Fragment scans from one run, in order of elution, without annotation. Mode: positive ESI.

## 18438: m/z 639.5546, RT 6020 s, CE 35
621.541:999 389.398:509 611.448:312 411.463:280 407.101:183 429.166:165 440.689:155 371.348:135 458.355:120 397.307:102 485.155:98 383.273:92 248.991:82 551.453:72 582.583:69 427.397:55 495.471:53 309.323:52 576.516:49 612.110:41 604.699:38 405.670:35 483.406:35 369.380:35 553.439:33 387.140:27 357.283:27

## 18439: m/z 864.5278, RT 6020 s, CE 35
847.334:999 743.264:533 329.209:107 477.341:98 639.366:87 611.441:46 431.293:39 353.165:35 523.125:34 759.346:32 803.361:30 445.244:24 567.342:20 832.085:20

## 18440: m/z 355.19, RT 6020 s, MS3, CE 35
267.051:999 284.984:155 308.078:56 325.060:22

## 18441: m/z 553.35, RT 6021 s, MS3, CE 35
371.154:999 271.442:741 315.244:735 465.492:668 353.432:565 221.170:459 283.141:322 270.401:287 296.313:196 308.987:170 264.895:160 411.414:157 534.952:139 183.048:120 306.875:87 377.172:48

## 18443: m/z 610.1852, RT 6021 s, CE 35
355.104:999 267.067:125 281.096:70 591.644:66 577.007:48 371.147:34 327.181:28 221.123:27 249.125:25 284.975:21

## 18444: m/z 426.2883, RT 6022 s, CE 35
408.053:999 409.075:367 391.388:199 309.152:189 389.940:173 332.195:135 281.253:128 148.981:111 196.978:96 199.032:82 195.151:70 405.038:70 245.186:52 263.069:50 299.205:46 373.150:40 355.367:38 352.432:37 325.902:36 330.150:33 143.092:33 304.214:33 359.333:28 364.086:26 290.331:24 241.908:23

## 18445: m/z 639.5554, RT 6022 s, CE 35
621.372:999 389.101:521 611.586:438 411.431:407 467.280:271 371.297:250 513.239:145 495.552:125 481.283:94 622.206:93 467.978:83 406.926:81 485.003:79 368.961:71 249.264:70 373.374:69 567.641:65 429.292:54 366.978:52 580.851:50 336.974:48 387.286:48 535.768:41 563.369:36 302.115:36 491.704:36 241.201:32 414.171:30

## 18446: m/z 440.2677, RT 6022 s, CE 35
421.968:999 423.311:674 404.486:448 405.195:402 245.289:363 399.175:308 379.251:299 387.313:266 394.405:247 236.160:242 366.275:238 338.290:202 239.134:189 197.013:188 136.989:175 395.900:175 222.994:174 353.269:169 175.147:159 295.276:146 200.953:146 402.110:134 345.077:128 356.789:124 403.447:120 281.301:119 409.202:117 227.043:115

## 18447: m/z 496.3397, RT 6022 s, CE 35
478.454:999 184.075:933 479.323:233 465.396:202 440.113:127 283.039:38 455.033:36 177.109:23 375.179:23 384.289:22

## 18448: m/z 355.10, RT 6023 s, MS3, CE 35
267.101:999 284.933:127 339.056:83 307.637:39

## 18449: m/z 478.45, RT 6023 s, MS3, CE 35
419.364:999 298.276:35 303.607:30 460.371:25

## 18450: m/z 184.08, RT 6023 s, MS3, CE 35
85.960:999 124.936:638 166.150:94 70.963:54 59.886:50

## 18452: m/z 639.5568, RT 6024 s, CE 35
621.411:999 389.229:567 611.645:405 407.007:265 371.313:227 369.335:161 495.472:159 411.431:132 467.344:89 537.301:89 387.176:76 373.305:64 341.208:58 549.664:50 563.242:49 217.147:48 603.611:46 383.329:46 202.999:46 604.472:45 490.206:44 381.029:42 457.222:37 607.940:35 249.211:35 387.803:34 200.950:34 581.611:33

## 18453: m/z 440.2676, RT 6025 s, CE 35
422.029:999 353.228:310 299.164:259 408.293:186 383.975:183 245.148:167 423.170:150 409.224:144 389.141:127 345.048:110 185.090:105 281.164:104 179.145:99 394.137:95 374.985:89 341.259:75 195.199:66 366.175:66 386.868:63 285.741:63 355.246:62 370.710:59 203.209:58 324.367:56 165.132:49 124.957:49 239.209:46 401.816:42

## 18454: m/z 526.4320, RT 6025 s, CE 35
509.313:999 327.248:50 271.332:29 286.938:28

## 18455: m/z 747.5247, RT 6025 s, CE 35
663.408:999 730.452:355 729.318:332 597.628:227 612.371:188 715.374:185 677.751:156 701.278:111 464.783:107 397.319:101 689.101:101 634.564:97 711.784:93 370.392:84 336.975:78 495.322:73 449.690:67 508.459:67 716.123:67 712.734:66 475.526:63 246.200:61 281.086:58 357.383:55 644.302:53 315.039:52 515.529:44 659.155:43

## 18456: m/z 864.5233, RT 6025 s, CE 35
847.267:999 743.253:482 655.186:86 639.378:75 477.219:54 652.856:49 329.314:47 316.233:31 486.405:31 533.070:29 847.947:29 790.194:25 787.889:24 487.478:23 551.580:21

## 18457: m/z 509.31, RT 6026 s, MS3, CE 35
327.224:999 220.704:361 188.096:321 195.161:196 283.482:142 465.319:136 226.607:90 315.178:73

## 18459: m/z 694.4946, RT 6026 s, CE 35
663.521:999 607.453:119 662.900:107

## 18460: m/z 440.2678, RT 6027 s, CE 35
422.284:999 408.218:310 384.304:259 404.190:211 409.228:200 339.198:200 423.260:198 277.172:166 353.435:135 320.294:117 405.011:113 184.979:102 281.142:92 393.925:91 366.681:91 295.139:87 233.268:85 383.346:75 330.032:73 161.104:73 229.163:73 394.693:72 289.217:71 391.054:70 175.100:69 270.115:67 370.335:64 387.416:63

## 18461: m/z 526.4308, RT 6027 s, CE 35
509.286:999 433.071:41 327.272:33 332.115:23 495.330:21

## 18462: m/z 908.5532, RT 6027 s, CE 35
891.320:999 787.302:313 477.190:141 743.084:103 594.962:74 832.755:65 486.547:63 353.259:57 682.980:55 889.775:54 892.090:54 618.500:54 555.470:53 445.195:52 858.948:50 585.805:50 640.146:46 637.297:45 593.453:44 311.231:40 441.292:39 547.008:35 639.099:35 863.112:33 828.684:29 803.152:28 861.812:28 567.175:26

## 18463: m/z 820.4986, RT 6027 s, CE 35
803.262:999 699.273:533 715.461:52 595.393:34 627.183:30 397.425:24 507.184:23 789.626:21 564.502:21 785.525:21

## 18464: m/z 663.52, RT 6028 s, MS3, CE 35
607.263:999 551.164:462 495.296:66 551.872:30

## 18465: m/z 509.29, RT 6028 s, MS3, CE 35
327.233:999 221.164:664 421.249:384 264.979:290 176.818:242 315.146:233 309.421:200 180.882:199 447.911:160 183.044:126 222.902:103 271.157:99 403.363:49

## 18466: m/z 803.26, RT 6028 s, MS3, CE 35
699.330:999 401.298:445 433.193:420 219.040:367 445.124:249 359.353:199 459.359:100 419.408:93 742.744:88 593.409:82

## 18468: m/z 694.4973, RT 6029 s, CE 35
663.424:999 607.366:91

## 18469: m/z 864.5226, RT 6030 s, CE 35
847.324:999 743.208:497 639.235:141 699.327:115 477.161:87 520.962:86 846.704:84 357.033:60 329.287:46 434.704:35 523.245:34 260.325:33 725.432:30 379.341:29 417.196:27 593.054:26 776.717:25 313.337:23 829.307:23 715.893:22

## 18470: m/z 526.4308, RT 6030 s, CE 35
509.425:999 508.814:182 327.276:51 483.391:22

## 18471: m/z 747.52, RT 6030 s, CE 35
663.318:999 729.422:390 730.463:321 612.328:260 527.945:251 411.067:234 659.620:179 271.064:172 702.538:167 353.022:156 701.909:156 677.163:148 713.127:145 374.376:141 607.461:135 420.118:130 507.073:124 513.363:119 329.261:100 689.526:94 716.584:83 677.880:76 476.392:69 504.303:66 337.102:63 705.525:57 617.175:46 512.455:43

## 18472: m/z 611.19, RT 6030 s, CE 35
356.187:999 355.168:979 370.837:153 592.434:125 509.434:116 489.750:105 558.293:92 281.127:79 401.274:77 285.033:58 266.931:57 321.134:55 372.246:43 454.411:41 593.381:40 577.858:40 555.466:35 580.036:30 416.032:27 282.324:26 373.231:25 268.169:24 507.122:22 435.141:20

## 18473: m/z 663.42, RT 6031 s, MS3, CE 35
607.374:999 551.362:539 495.442:60

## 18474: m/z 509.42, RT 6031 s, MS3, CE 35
327.127:999 176.985:274 465.591:246 271.032:161 314.825:152 286.402:113 220.917:111 421.400:91 225.449:75 315.431:73 404.371:64 301.642:57 183.196:50 226.992:40 204.976:32 309.196:25

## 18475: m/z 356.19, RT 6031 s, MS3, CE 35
267.981:999 267.008:376 286.243:55 285.620:49 340.304:36 269.918:21 324.057:20

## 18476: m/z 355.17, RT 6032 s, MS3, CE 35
267.061:999 285.036:124 268.148:89 339.098:45 93.383:22

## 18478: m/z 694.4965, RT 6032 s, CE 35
663.406:999 607.391:79

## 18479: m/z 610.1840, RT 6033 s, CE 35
355.080:999 356.174:541 267.173:282 281.233:76 268.029:61 221.117:60 298.792:48 543.344:47 592.417:45 593.590:44 577.064:40 282.039:33 433.162:28 578.099:25 251.160:25 523.524:25 371.028:24 417.045:24 284.947:22 328.234:22 507.228:20

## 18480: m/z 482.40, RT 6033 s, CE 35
465.339:999 464.511:84 283.164:58

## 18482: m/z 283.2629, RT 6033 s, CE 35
247.179:999 265.192:840 134.981:359 177.089:261 149.135:248 94.965:232 151.059:212 109.036:190 120.972:146 163.077:131 114.937:120 137.069:110 165.115:95 96.957:84 155.035:83 90.970:73 93.074:67 225.098:55 213.254:53 80.869:53 274.183:52 143.050:50 99.097:43 221.121:40 211.266:38 167.045:34 106.855:34 239.116:33

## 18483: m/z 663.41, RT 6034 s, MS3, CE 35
607.320:999 551.403:431 495.330:37

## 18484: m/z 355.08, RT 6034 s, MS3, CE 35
266.997:999 284.844:67 339.168:41 307.950:36

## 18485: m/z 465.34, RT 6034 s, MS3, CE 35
283.233:999 177.049:162 270.803:147 226.893:130 314.883:97 377.145:80 132.881:63 421.381:51

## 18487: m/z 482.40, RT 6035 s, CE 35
465.297:999 451.237:25 283.264:23

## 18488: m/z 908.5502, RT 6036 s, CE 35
891.368:999 787.284:395 329.293:123 595.459:85 697.002:83 768.878:81 612.924:65 836.672:63 810.175:57 519.332:55 683.502:53 846.393:51 373.144:47 415.329:45 833.590:43 477.504:42 546.948:42 567.292:41 861.958:39 655.338:38 522.583:37 441.464:36 647.624:34 504.792:29 625.315:29 863.570:27 354.243:25 743.393:24

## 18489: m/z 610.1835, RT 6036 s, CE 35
355.104:999 356.177:736 592.343:142 281.223:106 284.801:99 267.061:90 282.171:53 593.446:50 267.933:48 579.392:46 575.350:39 543.773:37 372.044:33 417.117:30 455.296:28 515.498:26 252.095:25 578.311:25 561.834:25 490.264:23 452.690:23 487.165:22 419.253:22 537.648:20

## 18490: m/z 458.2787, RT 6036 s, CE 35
440.442:999 441.335:738 427.292:639 439.520:623 409.279:443 205.038:378 187.227:355 208.024:257 141.087:218 304.257:192 360.394:132 260.224:119 369.439:115 145.173:112 391.162:111 253.015:105 385.805:93 344.200:86 280.284:77 265.290:67 413.439:63 151.062:49 181.969:44 429.448:39 345.238:35 323.230:34 227.965:30

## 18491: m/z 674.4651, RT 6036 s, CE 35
656.860:999 600.918:928 657.460:788 639.677:541 544.958:508 545.576:370 621.451:115 466.183:102 489.192:95 553.323:61 551.920:58 281.292:50 462.403:49 599.988:38

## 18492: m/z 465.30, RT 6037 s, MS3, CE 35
283.245:999 315.023:200 177.146:174 271.100:133 265.167:119 221.252:98 226.734:72 239.093:66 421.388:65 195.240:62 300.524:47 377.211:42 228.912:27 182.942:26 286.959:20

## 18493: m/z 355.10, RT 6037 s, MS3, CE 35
267.033:999 285.069:99 339.129:32 308.036:26

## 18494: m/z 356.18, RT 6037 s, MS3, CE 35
267.957:999 266.989:313 285.784:80 269.355:24 284.804:21

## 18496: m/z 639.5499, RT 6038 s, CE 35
495.513:999 383.338:215 389.377:151 621.389:149 513.318:138 512.651:108 400.937:57 371.178:48 369.241:46 569.270:38 406.809:31 387.310:31 611.867:24 571.162:23 388.755:23

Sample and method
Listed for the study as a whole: food metagenome, blank sample
Mass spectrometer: LTQ-FT (Thermo Fisher Scientific)
Sample: food: Liquid milk; organism: food metagenome
Data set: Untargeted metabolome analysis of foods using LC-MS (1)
